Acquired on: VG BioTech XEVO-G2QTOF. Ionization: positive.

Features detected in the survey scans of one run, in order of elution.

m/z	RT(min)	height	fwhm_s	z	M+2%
106.050	0.86	6.8e2	1	-	-
350.767	0.86	5.9e2	1	-	-
472.875	0.86	4.9e2	1	-	-
620.648	0.86	4.4e2	1	-	-
249.035	0.86	4.2e2	3	-	-
223.969	0.86	3.4e2	1	-	-
305.147	0.86	3.1e2	1	-	-
220.029	0.87	6.0e2	2	-	-
249.039	0.87	4.5e2	2	-	-
279.044	0.87	4.7e2	1	-	-
87.043	0.87	3.0e2	3	-	-
115.086	0.88	6.0e2	2	-	-
160.079	0.88	6.8e2	2	-	-
118.084	0.88	3.4e2	1	-	-
325.115	0.88	4.1e2	1	-	-
329.000	0.88	3.0e2	1	-	-
247.060	0.89	3.4e2	1	-	-
295.013	0.89	2.8e2	1	-	-
113.071	0.89	7.6e2	1	-	-
115.040	0.89	3.5e2	2	-	-
332.970	0.89	4.0e2	1	-	-
414.045	0.89	7.4e2	2	-	-
163.059	0.89	5.6e2	1	-	-
186.997	0.89	5.4e2	1	-	-
243.028	0.89	4.2e2	1	-	-
118.086	0.89	3.9e2	2	-	-
140.997	0.90	4.4e2	2	-	-
411.910	0.90	3.6e2	1	-	-
483.775	0.90	3.1e2	1	-	-
220.028	0.90	5.8e2	1	-	-
99.044	0.90	5.5e2	2	-	-
331.968	0.90	4.0e2	1	-	-
430.941	0.90	4.0e2	1	-	-
247.056	0.90	5.2e2	2	-	-
313.945	0.90	3.9e2	1	-	-
173.020	0.90	3.6e2	1	-	-
323.982	0.90	3.5e2	1	-	-
215.972	0.91	4.9e2	1	-	-
369.909	0.91	4.6e2	2	-	-
332.964	0.91	4.1e2	2	-	-
298.993	0.91	4.1e2	1	-	-
128.043	0.91	3.5e2	1	-	-
513.023	0.91	3.3e2	1	-	-
467.896	0.91	2.9e2	1	-	-
429.935	0.91	5.7e2	4	-	-
243.033	0.91	2.9e2	1	-	-
174.889	0.91	3.8e2	1	-	-
430.929	0.91	3.5e2	1	-	-
331.956	0.92	7.5e2	2	-	-
233.982	0.92	6.3e2	3	1	-
160.096	0.92	6.3e2	2	-	-
128.950	0.92	3.5e2	1	-	-
259.899	0.92	4.2e2	1	-	-
243.026	0.92	3.3e2	0	-	-
304.149	0.92	3.2e2	2	-	-
467.889	0.92	3.1e2	1	-	-
274.937	0.92	2.8e2	1	-	-
130.966	0.92	4.8e2	2	-	-
429.927	0.92	5.3e2	1	-	-
117.074	0.92	3.6e2	2	-	-
293.064	0.93	5.8e2	1	-	-
305.995	0.93	4.4e2	1	-	-
591.985	0.93	3.8e2	1	-	-
140.993	0.93	4.8e2	2	-	-
723.208	0.93	4.3e2	1	-	-
293.060	0.93	4.2e2	1	-	-
458.189	0.93	4.2e2	1	-	-
99.044	0.93	6.0e2	2	-	-
276.117	0.93	4.9e2	1	-	-
486.031	0.93	4.6e2	3	-	-
448.166	0.93	4.3e2	1	-	-
243.028	0.93	3.5e2	1	-	-
69.033	0.94	6.4e2	3	-	-
490.191	0.94	6.3e2	1	-	-
414.052	0.94	4.3e2	1	-	-
134.045	0.94	3.4e2	1	-	-
384.083	0.94	5.5e2	1	-	-
294.007	0.94	5.2e2	2	-	-
723.186	0.94	4.7e2	1	-	-
418.155	0.94	4.2e2	1	-	-
494.008	0.94	4.9e2	4	-	-
157.013	0.94	4.3e2	2	-	-
204.083	0.94	3.9e2	1	-	-
157.049	0.94	7.2e2	3	-	-
189.039	0.94	5.0e2	2	-	-
838.133	0.94	4.1e2	2	-	-
289.092	0.94	7.0e2	2	-	-
306.000	0.94	5.5e2	1	-	-
460.199	0.94	5.4e2	0	-	-
397.040	0.94	5.0e2	1	-	-
523.178	0.94	4.0e2	2	-	-
442.154	0.95	4.2e2	1	-	-
405.006	0.95	3.6e2	1	-	-
410.019	0.95	3.3e2	1	-	-
187.102	0.95	3.0e2	1	-	-
143.033	0.95	2.8e2	2	-	-
204.087	0.95	4.9e2	3	-	-
70.065	0.95	4.6e2	2	-	-
370.081	0.95	4.0e2	1	-	-
130.084	0.95	3.4e2	1	-	-
139.038	0.95	7.4e2	3	-	-
100.039	0.95	7.2e2	1	-	-
150.076	0.95	4.3e2	1	-	-
294.000	0.95	4.2e2	2	-	-
410.010	0.95	4.1e2	2	-	-
140.995	0.95	4.0e2	2	-	-
426.166	0.95	3.7e2	1	-	-
572.061	0.95	3.0e2	1	-	-
247.097	0.95	4.2e2	1	-	-
345.135	0.95	3.0e2	0	-	-
243.023	0.95	2.8e2	1	-	-
111.043	0.95	7.4e2	2	-	-
168.988	0.95	4.2e2	2	-	-
95.050	0.95	3.3e2	2	-	-
432.168	0.95	3.2e2	1	-	-
302.142	0.95	3.0e2	1	-	-
712.198	0.95	4.2e2	1	-	-
613.164	0.95	3.5e2	2	-	-
271.082	0.96	5.6e2	1	-	-
302.067	0.96	3.9e2	1	-	-
124.039	0.96	3.8e2	1	-	-
283.204	0.96	3.3e2	1	-	-
495.010	0.96	6.9e2	1	-	-
576.091	0.96	6.5e2	3	-	-
226.070	0.96	4.0e2	1	-	-
276.998	0.96	3.5e2	2	-	-
175.023	0.96	3.2e2	3	-	-
441.102	0.96	7.7e2	1	-	-
175.107	0.96	7.3e2	2	-	-
739.155	0.96	5.9e2	1	-	-
147.073	0.96	4.9e2	2	-	-
69.036	0.96	4.2e2	1	-	-
837.146	0.96	6.2e2	3	-	-
836.140	0.96	5.5e2	1	-	-
414.054	0.96	3.0e2	1	-	-
310.084	0.96	6.5e2	1	-	-
494.021	0.96	3.6e2	1	-	-
233.063	0.97	6.3e2	1	1	-
490.181	0.97	5.6e2	1	-	-
370.084	0.97	5.0e2	1	-	-
324.018	0.97	2.9e2	1	-	-
461.206	0.97	2.8e2	1	-	-
277.029	0.97	4.1e2	0	-	-
172.060	0.97	3.5e2	1	-	-
277.944	0.97	3.2e2	1	-	-
189.038	0.97	6.7e2	1	-	-
723.206	0.97	6.1e2	1	-	-
302.062	0.97	5.6e2	4	-	-
349.068	0.97	5.4e2	1	-	-
343.127	0.97	5.1e2	1	-	-
205.951	0.97	3.6e2	1	-	-
174.075	0.97	7.4e2	2	-	-
130.087	0.97	6.3e2	3	-	-
461.202	0.97	5.2e2	1	-	-
306.006	0.97	5.1e2	1	-	-
136.061	0.97	4.0e2	1	-	-
397.050	0.97	3.4e2	2	-	-
150.077	0.97	3.0e2	1	-	-
405.013	0.97	4.8e2	1	-	-
150.080	0.97	4.3e2	1	-	-
119.089	0.97	3.6e2	1	-	-
147.079	0.97	2.9e2	1	-	-
495.024	0.98	7.6e2	2	-	-
129.057	0.98	3.3e2	1	-	-
104.107	0.98	3.3e2	2	-	-
219.028	0.98	3.2e2	2	-	-
279.046	0.98	7.1e2	1	-	-
495.002	0.98	4.1e2	1	-	-
441.104	0.98	3.4e2	1	-	-
256.133	0.98	3.2e2	1	-	-
228.121	0.98	3.1e2	2	-	-
219.967	0.98	3.0e2	1	-	-
160.107	0.98	3.8e2	2	-	-
162.021	0.98	6.9e2	2	-	-
325.110	0.98	6.3e2	1	-	-
346.045	0.99	6.0e2	2	-	-
162.024	0.99	5.0e2	1	-	-
368.004	0.99	3.5e2	3	-	-
113.023	0.99	3.0e2	3	-	-
277.032	0.99	6.1e2	1	1	-
160.093	0.99	4.1e2	1	-	-
613.154	0.99	3.0e2	1	-	-
356.160	0.99	2.9e2	1	-	-
230.991	0.99	3.8e2	2	-	-
264.106	1.00	6.1e2	1	1	-
277.932	1.00	4.0e2	3	-	-
216.965	1.00	2.8e2	1	-	-
233.055	1.00	5.3e2	1	-	-
517.006	1.00	3.2e2	3	-	-
307.087	1.00	4.1e2	1	2	-
225.010	1.01	2.9e2	1	-	-
324.014	1.01	2.9e2	2	-	-
495.010	1.01	6.1e2	1	-	-
348.063	1.01	5.6e2	1	-	-
405.008	1.01	4.6e2	2	-	-
143.125	1.01	4.1e2	2	-	-
306.005	1.01	3.3e2	1	-	-
275.990	1.02	7.0e2	2	-	-
277.981	1.02	4.8e2	1	-	-
138.053	1.02	5.8e2	1	-	-
128.107	1.02	5.4e2	1	-	-
230.987	1.03	3.3e2	1	-	-
321.962	1.03	3.3e2	4	-	-
225.016	1.03	2.9e2	2	-	-
168.988	1.03	4.0e2	1	-	-
141.013	1.03	3.2e2	1	-	-
275.994	1.03	7.0e2	1	-	-
186.999	1.03	5.4e2	2	-	-
277.939	1.04	4.9e2	1	-	-
130.053	1.04	4.0e2	1	-	-
263.015	1.04	6.5e2	3	-	-
405.014	1.04	3.7e2	2	-	-
189.037	1.04	3.7e2	2	-	-
309.100	1.05	4.9e2	1	-	-
348.075	1.05	4.3e2	1	-	-
216.967	1.05	4.0e2	2	-	-
382.087	1.05	6.9e2	2	-	-
309.094	1.05	6.3e2	2	-	-
172.062	1.05	5.6e2	4	-	-
168.988	1.05	3.9e2	2	-	-
202.951	1.08	6.9e2	5	-	-
113.965	1.08	3.6e2	2	-	-
285.908	1.08	3.0e2	1	-	-
160.058	1.08	3.1e2	0	-	-
113.963	1.08	3.1e2	1	-	-
116.069	1.09	3.1e2	2	-	-
189.042	1.09	3.9e2	3	-	-
160.061	1.09	3.1e2	2	-	-
175.024	1.09	3.1e2	1	-	-
286.918	1.10	4.5e2	1	-	-
89.022	1.10	4.1e2	0	-	-
187.003	1.10	3.1e2	1	-	-
322.969	1.10	6.7e2	3	-	-
263.011	1.11	3.9e2	1	-	-
150.058	1.11	4.1e2	3	-	-
309.090	1.11	4.3e2	2	-	-
150.056	1.11	4.0e2	1	-	-
133.032	1.11	3.0e2	1	-	-
188.091	1.11	2.8e2	2	-	-
321.963	1.12	7.1e2	1	-	-
286.915	1.12	4.7e2	1	-	-
177.955	1.12	3.1e2	3	-	-
405.004	1.12	2.9e2	1	-	-
187.001	1.12	3.4e2	3	-	-
159.946	1.12	3.0e2	0	-	-
335.979	1.12	2.9e2	2	-	-
231.966	1.13	3.0e2	1	-	-
179.042	1.13	3.0e2	1	-	-
159.943	1.13	2.8e2	1	-	-
381.086	1.13	5.3e2	0	-	-
277.937	1.14	6.6e2	3	-	-
202.949	1.14	6.1e2	1	-	-
263.017	1.15	3.7e2	1	-	-
363.969	1.15	3.4e2	1	-	-
263.014	1.15	2.9e2	3	-	-
177.036	1.15	7.7e2	1	1	-
179.047	1.15	5.0e2	2	-	-
150.057	1.15	4.2e2	2	-	-
130.965	1.15	3.5e2	2	-	-
133.033	1.16	3.2e2	2	-	-
230.989	1.16	3.9e2	1	-	-
131.033	1.16	3.6e2	3	-	-
186.998	1.16	3.6e2	0	-	-
179.052	1.17	3.6e2	0	-	-
95.012	1.17	6.8e2	2	-	-
175.023	1.17	5.5e2	3	-	-
277.933	1.17	3.4e2	2	-	-
127.039	1.17	3.3e2	1	-	-
157.013	1.17	5.8e2	4	-	-
230.991	1.17	4.5e2	2	-	-
144.101	1.18	3.2e2	2	-	-
230.988	1.18	5.9e2	1	-	-
148.059	1.18	2.9e2	3	-	-
229.950	1.18	3.7e2	2	-	-
381.082	1.18	3.0e2	1	-	-
309.090	1.19	3.7e2	2	-	-
263.955	1.19	3.2e2	1	-	-
144.101	1.20	4.2e2	1	-	-
230.993	1.21	4.5e2	1	-	-
72.081	1.21	4.7e2	4	-	-
157.016	1.21	3.2e2	1	-	-
381.082	1.21	3.9e2	1	-	-
157.013	1.22	4.2e2	2	-	-
141.958	1.23	7.2e2	7	-	-
128.953	1.24	3.2e2	0	-	-
179.050	1.25	3.7e2	2	-	-
147.029	1.25	3.0e2	1	-	-
142.087	1.25	3.8e2	1	-	-
202.951	1.26	7.6e2	7	-	-
381.078	1.26	3.2e2	3	-	-
128.950	1.27	5.2e2	3	-	-
141.957	1.28	4.3e2	1	-	-
111.007	1.28	3.5e2	2	-	-
130.086	1.28	3.3e2	1	-	-
309.093	1.28	2.9e2	1	-	-
202.947	1.28	3.5e2	1	-	-
348.079	1.29	4.5e2	1	-	-
202.954	1.29	3.7e2	1	-	-
150.059	1.29	5.1e2	1	-	-
172.058	1.29	3.3e2	1	-	-
150.056	1.30	5.6e2	1	-	-
130.967	1.30	4.6e2	2	-	-
143.087	1.31	3.0e2	1	-	-
309.086	1.31	4.1e2	1	-	-
233.065	1.31	3.5e2	1	-	-
349.077	1.33	3.0e2	1	-	-
233.058	1.33	4.9e2	2	-	-
102.055	1.33	3.5e2	1	-	-
233.053	1.33	3.0e2	1	-	-
310.094	1.33	3.2e2	1	-	-
157.011	1.34	3.7e2	1	-	-
262.091	1.35	6.8e2	3	-	-
264.108	1.35	2.9e2	1	-	-
130.050	1.36	4.1e2	2	-	-
100.040	1.36	3.1e2	1	-	-
162.021	1.36	5.2e2	3	-	-
82.028	1.36	3.5e2	3	-	-
98.984	1.39	3.5e2	3	-	-
84.044	1.39	3.3e2	3	-	-
180.051	1.40	3.8e2	1	-	-
264.107	1.40	5.2e2	1	-	-
157.012	1.40	4.8e2	1	-	-
202.951	1.41	6.0e2	4	-	-
130.964	1.41	4.0e2	0	-	-
202.955	1.42	3.1e2	1	-	-
157.014	1.43	4.6e2	1	-	-
202.952	1.44	6.1e2	2	-	-
98.984	1.44	3.2e2	4	-	-
335.940	1.45	3.2e2	1	-	-
302.068	1.45	4.2e2	1	-	-
130.967	1.45	5.0e2	4	-	-
263.959	1.45	2.8e2	3	-	-
202.947	1.46	5.6e2	1	-	-
310.092	1.46	4.3e2	1	-	-
302.064	1.46	5.2e2	3	1	-
335.945	1.46	3.5e2	1	-	-
233.982	1.46	2.9e2	3	-	-
264.102	1.48	3.2e2	1	-	-
130.964	1.49	4.3e2	1	-	-
302.062	1.49	4.7e2	1	-	-
263.956	1.49	3.8e2	1	-	-
335.934	1.50	4.1e2	2	-	-
147.029	1.50	3.9e2	3	-	-
157.010	1.50	4.4e2	1	-	-
157.013	1.50	7.1e2	1	-	-
182.082	1.51	2.9e2	1	-	-
113.962	1.51	3.2e2	1	-	-
158.956	1.51	4.0e2	2	-	-
263.964	1.52	3.0e2	1	-	-
141.956	1.52	6.9e2	2	-	-
202.953	1.53	6.0e2	1	-	-
111.007	1.53	4.7e2	1	-	-
141.959	1.53	6.7e2	1	1	-
263.955	1.53	4.6e2	1	-	-
188.094	1.53	3.7e2	1	-	-
128.950	1.53	3.9e2	4	-	-
130.053	1.54	7.3e2	1	-	-
335.944	1.54	4.5e2	1	-	-
128.954	1.54	4.0e2	1	-	-
165.052	1.54	3.0e2	1	-	-
148.060	1.55	3.0e2	5	-	-
182.083	1.55	5.1e2	2	-	-
158.958	1.56	6.0e2	1	-	-
182.080	1.56	5.3e2	3	-	-
165.056	1.56	3.8e2	1	-	-
147.028	1.56	3.2e2	1	-	-
111.004	1.56	3.8e2	1	-	-
142.125	1.60	5.0e2	2	-	-
165.053	1.61	3.9e2	3	-	-
160.107	1.61	3.1e2	3	-	-
98.985	1.61	2.8e2	1	-	-
308.084	1.62	3.0e2	1	-	-
130.968	1.62	4.7e2	2	-	-
141.962	1.63	6.8e2	1	-	-
165.054	1.64	3.2e2	0	-	-
308.086	1.64	3.6e2	1	-	-
130.965	1.65	5.6e2	2	-	-
138.999	1.65	3.4e2	1	-	-
202.950	1.66	5.7e2	5	-	-
129.017	1.67	4.3e2	5	-	-
308.090	1.67	5.8e2	1	-	-
165.052	1.67	4.0e2	1	1	-
113.963	1.70	3.2e2	3	-	-
182.088	1.70	3.4e2	1	-	-
308.094	1.71	4.9e2	4	-	-
130.966	1.71	5.4e2	3	-	-
190.071	1.72	3.0e2	2	-	-
128.954	1.73	3.0e2	1	-	-
128.951	1.73	5.4e2	1	-	-
141.958	1.73	7.0e2	2	-	-
202.951	1.74	4.6e2	3	-	-
308.091	1.74	6.9e2	3	-	-
113.963	1.74	3.0e2	3	-	-
128.954	1.74	3.4e2	1	-	-
128.949	1.74	3.6e2	1	-	-
130.967	1.75	5.1e2	1	-	-
136.077	1.75	5.5e2	1	-	-
189.954	1.75	3.1e2	2	-	-
289.972	1.75	2.9e2	1	-	-
143.125	1.76	4.3e2	2	-	-
